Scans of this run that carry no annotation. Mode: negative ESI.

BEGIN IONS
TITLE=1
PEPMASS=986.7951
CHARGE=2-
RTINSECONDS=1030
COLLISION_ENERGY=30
112.985 22
122.738 21
173.484 100
173.493 50
238.931 48
266.574 22
306.918 71
316.948 29
343.483 23
360.446 21
374.906 22
410.254 24
1196.405 22
1298.702 25
END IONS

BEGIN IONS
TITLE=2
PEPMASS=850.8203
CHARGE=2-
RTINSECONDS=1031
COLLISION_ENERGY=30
102.957 11
112.985 11
170.944 8
173.490 12
180.973 12
184.205 6
238.931 67
248.961 30
306.919 100
316.948 25
374.907 43
384.936 8
410.255 9
442.894 16
END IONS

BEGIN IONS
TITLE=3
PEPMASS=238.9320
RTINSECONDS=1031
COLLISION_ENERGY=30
102.957 100
110.871 3
112.985 5
126.905 4
133.854 3
146.875 3
153.089 3
163.887 3
164.896 16
195.138 7
229.206 3
END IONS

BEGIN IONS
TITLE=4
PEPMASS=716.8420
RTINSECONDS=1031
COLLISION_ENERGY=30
77.872 6
102.956 16
104.954 61
112.985 40
172.941 23
180.973 16
238.931 11
240.928 100
248.961 22
285.836 7
306.919 6
308.916 44
316.948 7
322.927 6
END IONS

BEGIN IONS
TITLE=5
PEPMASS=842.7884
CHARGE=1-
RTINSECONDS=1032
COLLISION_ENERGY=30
102.956 22
104.954 20
111.073 17
112.985 36
133.947 18
149.904 19
230.900 70
238.932 34
240.930 19
248.960 32
265.970 20
298.887 100
697.667 18
811.929 20
END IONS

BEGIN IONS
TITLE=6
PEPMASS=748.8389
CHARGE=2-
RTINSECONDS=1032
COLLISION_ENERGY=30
102.957 45
112.985 69
148.813 39
148.821 64
148.829 100
148.838 76
148.846 48
148.855 38
173.483 38
173.491 50
238.932 47
248.961 53
306.919 45
434.865 32
END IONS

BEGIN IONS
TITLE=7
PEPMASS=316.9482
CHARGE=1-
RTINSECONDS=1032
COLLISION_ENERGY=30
112.985 100
END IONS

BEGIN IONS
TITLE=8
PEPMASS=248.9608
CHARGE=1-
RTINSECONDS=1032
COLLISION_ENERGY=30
112.985 100
END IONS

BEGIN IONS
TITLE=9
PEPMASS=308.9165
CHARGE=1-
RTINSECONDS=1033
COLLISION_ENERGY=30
102.957 4
104.954 100
112.986 11
126.905 2
168.822 2
295.786 2
END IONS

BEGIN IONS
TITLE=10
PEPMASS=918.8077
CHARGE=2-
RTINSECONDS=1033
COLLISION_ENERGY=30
112.985 25
173.485 37
238.931 72
248.961 33
306.919 100
316.949 33
374.907 67
442.894 35
829.031 14
1072.687 16
1421.922 15
1559.396 14
1751.941 16
1801.294 14
END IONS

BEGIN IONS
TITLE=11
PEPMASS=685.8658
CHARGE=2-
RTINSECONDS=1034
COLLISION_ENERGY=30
102.957 36
112.985 100
148.817 31
148.824 34
148.833 77
148.841 40
148.849 29
173.485 35
180.973 29
238.931 53
248.960 61
306.919 64
316.948 48
374.907 29
END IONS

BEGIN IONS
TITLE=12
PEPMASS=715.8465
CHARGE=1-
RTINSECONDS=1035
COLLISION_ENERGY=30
102.956 63
112.986 80
148.812 25
148.821 29
148.829 62
148.838 49
148.846 44
148.855 23
170.944 22
180.973 24
238.931 100
239.935 36
248.960 58
298.888 19
END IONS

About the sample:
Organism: Helicoverpa armigera
Instrument: Thermo Fusion Tribrid Orbitrap
Study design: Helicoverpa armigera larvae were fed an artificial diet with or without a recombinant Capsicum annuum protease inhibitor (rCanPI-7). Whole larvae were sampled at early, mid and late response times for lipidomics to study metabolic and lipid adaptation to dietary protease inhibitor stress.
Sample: material: whole larvae; time: late response (48 h); method: negative mode; treatment: artificial diet (control); medium: artificial diet
Study: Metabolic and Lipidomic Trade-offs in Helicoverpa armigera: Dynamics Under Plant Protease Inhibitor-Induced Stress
